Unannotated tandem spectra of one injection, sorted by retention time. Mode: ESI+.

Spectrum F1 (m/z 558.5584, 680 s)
558.5541=100, 499.2890=15, 226.9459=12, 357.1553=9, 328.8354=8, 255.2836=8, 352.7960=8, 555.8358=8, 497.2755=7, 179.1048=7,
330.8923=7, 443.2218=7, 555.3573=7, 446.7191=7

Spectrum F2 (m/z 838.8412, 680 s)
226.9509=100, 498.8972=35, 430.9110=32, 566.8908=30, 362.9252=28, 704.6064=27, 702.8617=22, 158.9616=16, 634.8751=14, 703.8596=13,
567.9039=13, 770.8541=13, 294.9389=13, 835.5756=12

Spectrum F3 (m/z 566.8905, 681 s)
226.9512=100, 362.9254=88, 430.9133=51, 294.9398=42, 431.9113=20, 268.2925=18, 158.9640=18, 227.9561=15, 564.6045=14, 513.2416=13,
228.9533=13, 498.8989=10, 186.1379=9, 564.4343=9

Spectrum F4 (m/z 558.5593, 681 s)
558.5565=100, 555.8400=16, 226.9448=16, 158.9689=9, 207.8951=9, 284.8036=9, 420.7769=9, 265.9731=9, 352.9041=9, 273.1457=8,
555.3386=8, 498.2741=8, 527.3103=8, 556.4728=6

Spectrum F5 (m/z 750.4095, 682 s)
709.3787=100, 710.3856=53, 711.3751=48, 226.9503=46, 747.8461=26, 747.6729=26, 746.8515=23, 712.3832=17, 748.8442=15, 264.8998=11,
382.2814=11, 748.6454=11, 362.9199=11, 388.8549=10

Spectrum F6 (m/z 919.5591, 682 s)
919.5567=100, 226.9523=21, 591.2613=18, 917.5542=17, 563.2607=13, 622.2754=10, 362.9236=9, 537.2501=9, 559.2474=8, 565.2452=7,
770.8491=7, 532.2363=7, 492.2371=7, 592.2718=7

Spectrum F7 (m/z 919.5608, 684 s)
919.5585=100, 591.2618=34, 226.9515=25, 917.5496=22, 564.2701=17, 559.2263=11, 651.8685=11, 498.9059=11, 531.2418=10, 158.9598=10,
677.2913=10, 492.2397=10, 678.3017=10, 787.8606=10

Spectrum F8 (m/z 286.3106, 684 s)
286.3105=100, 284.3315=15, 284.2948=10, 269.3143=7, 187.0816=6, 172.0949=6, 168.0252=6, 268.2929=6, 243.8784=4

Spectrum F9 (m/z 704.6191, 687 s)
226.9507=100, 704.6142=93, 430.9131=45, 362.9249=35, 430.9643=16, 494.5598=16, 498.9013=15, 495.5678=13, 702.6016=12, 431.9183=11,
230.9212=11, 536.2558=10, 158.9638=10, 495.2541=10

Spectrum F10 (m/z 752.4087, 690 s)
709.3784=100, 710.3792=76, 711.3788=56, 226.9512=31, 494.5658=19, 712.3811=15, 713.4037=15, 749.5263=14, 695.3588=14, 709.4855=14,
747.5128=11, 447.9022=11, 158.9685=10, 214.1315=10

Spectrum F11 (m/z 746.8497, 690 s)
709.3813=100, 746.8470=56, 710.3789=27, 711.3594=26, 158.9600=15, 226.9498=15, 362.9259=12, 208.9844=11, 678.6113=11, 679.5986=11,
693.3426=11, 664.4321=10, 200.9510=10, 744.8137=9

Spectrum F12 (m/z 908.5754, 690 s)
226.9513=100, 904.5651=52, 158.9664=32, 905.5714=26, 576.2726=19, 770.8524=19, 906.5693=18, 402.3760=16, 592.2650=16, 906.8292=14,
704.6196=14, 661.3033=13, 662.2962=12, 634.8804=12

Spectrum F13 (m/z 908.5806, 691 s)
226.9499=100, 362.9272=40, 634.8736=33, 770.8505=31, 905.5687=31, 904.5579=27, 592.2697=25, 158.9615=23, 593.2588=22, 403.3718=17,
591.2639=16, 216.9221=14, 662.2968=14, 704.6121=14

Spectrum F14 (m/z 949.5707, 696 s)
949.5652=100, 534.2599=65, 593.2748=39, 535.2593=26, 504.2554=24, 594.2784=22, 535.2244=19, 226.9516=17, 566.2571=14, 505.2541=13,
622.2856=13, 477.2621=12, 536.2643=11, 621.2672=10

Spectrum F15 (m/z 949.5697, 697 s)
949.5690=100, 534.2626=49, 593.2782=39, 535.2676=27, 504.2500=19, 652.2873=18, 594.2790=17, 873.5536=17, 226.9529=17, 503.2412=16,
622.2841=15, 536.2662=13, 681.2795=12, 505.2534=11

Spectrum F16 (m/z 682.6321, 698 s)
682.6328=100, 226.9529=68, 495.3119=54, 210.9400=49, 227.9551=48, 307.2125=47, 357.4398=46, 151.1426=45, 294.9378=45, 447.8983=43,
476.9953=43, 666.3170=43, 320.8650=42, 266.2529=41

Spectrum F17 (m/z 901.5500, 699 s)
901.5441=100, 591.2618=52, 226.9500=35, 883.5306=35, 851.5021=31, 362.9213=27, 884.5375=26, 885.5490=24, 592.2695=23, 852.5125=21,
476.2596=19, 823.5054=18, 531.2358=17, 559.2277=17

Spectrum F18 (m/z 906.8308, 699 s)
226.9516=100, 903.5533=51, 362.9287=27, 591.2621=26, 634.8693=26, 592.2588=24, 904.5645=23, 902.5443=22, 885.5389=22, 504.2443=21,
770.8407=19, 886.5521=18, 532.2429=17, 473.2252=17

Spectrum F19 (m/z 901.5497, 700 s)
901.5422=100, 226.9496=52, 883.5312=38, 591.2501=31, 592.2588=30, 885.5307=27, 884.5344=23, 852.5143=21, 823.5090=20, 853.5042=19,
158.9620=18, 531.2371=14, 559.2338=14, 825.5101=14

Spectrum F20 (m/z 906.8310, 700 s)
226.9505=100, 903.5569=49, 591.2583=35, 904.5613=33, 886.5480=21, 634.8738=20, 702.8579=19, 902.5397=18, 703.8479=17, 559.2324=16,
853.5148=16, 498.9014=16, 885.5441=15, 430.9099=14

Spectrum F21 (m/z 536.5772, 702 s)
536.5755=100, 284.2936=27, 404.9049=13, 226.9513=10, 493.5583=9, 533.3262=8, 282.3207=7, 533.8802=7, 534.5357=7, 362.9185=6,
312.3210=6, 285.2962=6, 158.9684=6, 502.8832=6

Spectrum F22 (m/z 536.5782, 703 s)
536.5755=100, 284.2921=14, 534.3268=14, 492.5449=12, 520.5737=10, 353.3757=9, 451.7941=9, 235.1293=9, 172.1131=8, 532.8647=8,
534.2761=8, 282.3136=8, 482.4831=8, 522.5819=8

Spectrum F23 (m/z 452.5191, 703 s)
452.5184=100, 450.2090=13, 247.9247=7, 256.2963=7, 187.0325=6, 413.2784=6, 226.9477=6, 270.3145=6, 268.2928=5, 435.4581=5,
438.4578=5, 362.9278=5, 385.1913=4

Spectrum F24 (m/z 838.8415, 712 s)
226.9509=100, 362.9262=26, 566.8845=24, 702.8543=22, 430.9136=19, 294.9401=13, 634.8732=12, 770.8513=11, 567.2393=11, 227.9556=11,
498.9056=11, 158.9643=10, 772.8913=9, 156.9820=8

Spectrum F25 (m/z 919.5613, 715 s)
919.5573=100, 226.9525=17, 677.2919=13, 503.2495=12, 591.2610=7, 832.5460=6, 504.2470=6, 565.2433=5, 917.5526=5, 902.5520=5,
903.5554=5, 607.2440=4, 243.9456=4, 901.5504=4

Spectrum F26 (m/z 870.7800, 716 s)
226.9520=100, 430.9154=32, 158.9634=27, 362.9253=22, 566.8920=19, 702.8571=14, 730.6414=13, 494.5653=13, 868.5599=12, 771.5776=12,
867.6363=12, 634.8611=12, 867.5702=11, 498.8952=11

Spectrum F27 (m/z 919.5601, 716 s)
919.5568=100, 226.9518=21, 503.2477=12, 591.2617=12, 678.3027=9, 566.8954=9, 158.9631=7, 430.9104=6, 677.2993=6, 362.9286=6,
901.5391=5, 917.5415=5, 537.2481=5, 787.8417=5

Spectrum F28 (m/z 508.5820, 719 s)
508.5815=100, 256.2919=12, 506.5679=11, 226.9501=6, 505.5275=6, 116.0530=6, 190.9013=5, 272.3113=5, 444.2997=5, 257.2689=5,
375.8881=5, 504.0450=5, 443.3059=5, 362.9925=5

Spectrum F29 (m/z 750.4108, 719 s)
709.3801=100, 710.3819=54, 712.3833=52, 711.3786=49, 746.8463=39, 747.8453=25, 748.8435=16, 447.8966=9, 495.5554=9, 473.9440=8,
713.3783=8, 504.0316=8, 693.3563=8, 258.1795=8

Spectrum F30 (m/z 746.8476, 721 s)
709.3812=100, 746.8402=34, 710.3864=32, 711.3784=20, 226.9490=16, 643.4888=9, 693.3525=8, 736.2267=7, 664.4230=6, 274.1439=6,
441.2802=6, 430.2989=5, 566.9231=5, 473.0953=5

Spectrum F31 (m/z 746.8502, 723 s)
709.3767=100, 710.3835=32, 746.8392=16, 711.3732=12, 226.9488=10, 694.3549=9, 693.3438=7, 494.5674=7, 472.8928=5, 430.9119=5,
436.4846=4, 653.3315=4, 743.5670=4, 694.7888=4

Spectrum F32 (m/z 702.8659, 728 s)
226.9491=100, 430.9130=90, 345.1601=43, 158.9629=42, 566.8857=27, 498.8944=22, 362.9277=22, 431.9098=18, 401.2179=15, 346.1608=14,
290.0969=14, 698.6322=14, 699.6261=14, 294.9377=13

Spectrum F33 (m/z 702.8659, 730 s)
430.9141=100, 226.9506=76, 362.9246=62, 289.0987=47, 158.9638=44, 498.9064=36, 345.1620=34, 401.2215=26, 566.8868=23, 417.1966=19,
294.9378=16, 290.1071=15, 567.8976=15, 699.6578=14

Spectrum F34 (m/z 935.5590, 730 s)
226.9507=100, 933.5598=25, 770.8563=22, 931.5616=22, 607.2536=18, 362.9180=17, 363.9297=14, 158.9617=14, 634.8735=13, 935.5590=13,
466.5358=12, 702.8567=12, 430.9113=11, 504.2326=11

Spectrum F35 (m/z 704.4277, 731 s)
704.4287=100, 226.9508=86, 430.9133=77, 345.1608=77, 401.2264=43, 362.9231=39, 566.8953=37, 498.8962=34, 289.1007=32, 346.1646=27,
158.9626=25, 147.1149=19, 634.8793=14, 417.1921=13

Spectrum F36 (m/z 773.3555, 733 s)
226.9513=100, 773.3559=64, 473.0722=50, 430.9156=35, 498.9005=33, 417.0125=26, 634.8728=24, 158.9637=20, 566.8879=20, 362.9252=19,
345.1479=17, 474.0766=15, 360.9506=15, 147.1157=13

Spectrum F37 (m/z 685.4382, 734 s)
685.4377=100

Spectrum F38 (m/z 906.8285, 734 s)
226.9504=100, 903.5676=38, 904.5638=29, 770.8451=21, 634.8793=18, 294.9301=17, 575.2512=17, 902.5417=16, 498.9049=15, 702.8712=15,
566.8860=14, 362.9269=13, 567.8953=12, 592.2698=12

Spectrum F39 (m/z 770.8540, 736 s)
226.9504=100, 430.9157=43, 473.0718=38, 108.0797=35, 498.9046=34, 362.9240=33, 158.9622=22, 417.0107=20, 418.0176=17, 634.8777=17,
360.9494=15, 566.8909=14, 228.9559=13, 104.1147=12

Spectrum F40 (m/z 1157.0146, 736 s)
494.5659=100, 495.5661=38, 496.5768=14, 226.9485=11, 498.9061=9, 1157.0081=9, 362.9282=6, 430.9148=5, 493.3827=4, 378.2847=4,
494.7275=4, 499.0132=4, 492.4989=4, 130.1564=4

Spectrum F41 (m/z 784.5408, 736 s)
122.0961=100, 123.0922=32, 124.0877=28, 685.4374=26, 226.9525=16, 686.4397=16, 664.4582=13, 495.2637=10, 118.1233=9, 119.1265=8,
69.0669=7, 126.1302=7, 126.0884=7, 106.0673=7

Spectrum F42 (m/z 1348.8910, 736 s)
685.4370=100, 686.4364=42, 1348.8879=13, 687.4420=11, 688.4589=5, 770.8421=4, 686.5555=3

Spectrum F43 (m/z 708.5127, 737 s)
708.5142=100, 663.4546=89, 495.2656=47, 664.4546=39, 551.3292=28, 439.2018=19, 496.2718=19, 607.3928=11, 705.4328=9, 552.3282=8,
226.9541=6, 665.4576=6, 704.4194=6, 497.2736=5

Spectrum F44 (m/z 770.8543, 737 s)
226.9511=100, 108.0800=53, 362.9297=43, 498.9024=38, 417.0085=31, 430.9149=30, 566.8890=29, 473.0763=22, 158.9648=21, 294.9410=16,
189.1650=14, 418.0219=13, 634.8702=13, 702.6228=10

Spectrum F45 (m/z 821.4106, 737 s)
685.4348=100, 686.4396=37, 226.9514=15, 162.1089=14, 687.4374=10, 685.5451=9, 430.9120=6, 227.9645=6, 164.1404=5, 454.2737=5,
528.5792=5, 676.0430=5, 155.1304=5, 488.3431=5

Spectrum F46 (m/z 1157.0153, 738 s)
494.5650=100, 495.5688=30, 226.9534=15, 1157.0067=8, 430.9106=8, 498.8992=7, 362.9187=6, 686.4315=6, 496.5663=5, 493.8995=5,
497.5744=4, 828.9087=4, 178.8977=4, 158.9683=3

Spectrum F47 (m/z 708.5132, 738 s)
663.4540=100, 708.5103=99, 495.2631=65, 664.4561=43, 551.3259=39, 496.2650=18, 607.3887=16, 439.2006=15, 705.4249=14, 608.3958=11,
552.3342=9, 704.4254=7, 665.4631=7, 440.1990=6

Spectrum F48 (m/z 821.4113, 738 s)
685.4329=100, 686.4370=59, 687.4377=19, 226.9509=15, 161.1049=8, 821.4209=8, 548.9022=7, 158.9590=6, 474.5408=6, 495.2747=6,
163.1216=6, 753.8203=6, 750.9705=6, 293.1260=5

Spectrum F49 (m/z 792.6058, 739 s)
130.1577=100, 226.9535=25, 131.1607=15, 709.3829=15, 710.3884=12, 136.1088=11, 114.0970=11, 227.9603=11, 134.0654=10, 685.4248=9,
634.8685=9, 391.2247=9, 466.8589=9, 129.1066=8

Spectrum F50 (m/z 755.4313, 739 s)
711.3768=100, 685.4339=62, 686.4366=42, 712.3845=41, 710.3833=36, 713.3823=20, 753.4228=9, 687.4390=8, 695.3496=6, 226.9493=5,
654.3136=4, 711.4936=4, 694.3466=3, 655.3167=3

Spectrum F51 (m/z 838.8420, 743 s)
226.9514=100, 566.8875=48, 430.9140=39, 702.8636=33, 498.8959=32, 634.8697=24, 158.9613=23, 294.9347=17, 362.9260=14, 770.8536=9,
431.9271=8, 706.6068=7, 174.1324=7, 704.8644=7

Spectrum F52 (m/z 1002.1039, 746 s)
494.5691=100, 495.5699=45, 226.9503=34, 362.9313=22, 522.6031=20, 523.6018=17, 702.8619=17, 566.8853=16, 496.5639=15, 838.8664=14,
685.4406=13, 158.9613=12, 332.3247=11, 345.2303=11

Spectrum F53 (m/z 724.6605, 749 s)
685.4366=100, 686.4356=26, 687.4426=11, 724.6592=8, 722.4811=5, 226.9514=5, 159.9745=4, 362.9228=4, 678.3693=4, 249.1513=3,
317.1617=3, 589.4991=3, 435.0571=3, 556.8630=3

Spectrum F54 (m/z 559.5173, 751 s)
559.5164=100, 226.9520=17, 216.9223=12, 490.8845=11, 198.9770=11, 333.2728=10, 516.5122=10, 218.9196=9, 352.8945=9, 555.8425=9,
174.1302=9, 354.8924=9, 362.9244=9, 484.4849=9

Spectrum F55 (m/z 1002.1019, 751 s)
494.5660=100, 495.5669=39, 226.9530=18, 522.5972=13, 523.6023=8, 430.9110=7, 362.9261=7, 496.5688=6, 498.8913=6, 158.9640=5,
508.5473=5, 702.8693=5, 770.8472=4, 551.9219=4

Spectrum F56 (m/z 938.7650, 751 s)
226.9522=100, 430.9168=23, 634.8882=21, 227.9466=20, 838.8305=17, 362.9266=16, 934.5677=15, 770.8594=14, 566.8807=12, 699.2815=11,
702.8594=11, 242.9305=11, 531.5351=10, 693.3337=10

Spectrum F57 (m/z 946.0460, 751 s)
466.5340=100, 467.5370=54, 226.9522=49, 634.8680=13, 468.5399=12, 161.0688=11, 184.8944=10, 738.8826=10, 466.8315=10, 504.3906=10,
200.9482=9, 336.9221=9, 861.8236=9, 268.9559=9

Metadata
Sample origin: Cyanobacteria
Mass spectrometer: maXis
Preparation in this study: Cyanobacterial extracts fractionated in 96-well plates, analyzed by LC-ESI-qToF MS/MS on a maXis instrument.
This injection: method: LC-ESI-qToF MS/MS, maXis
Data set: Cyanobacteria
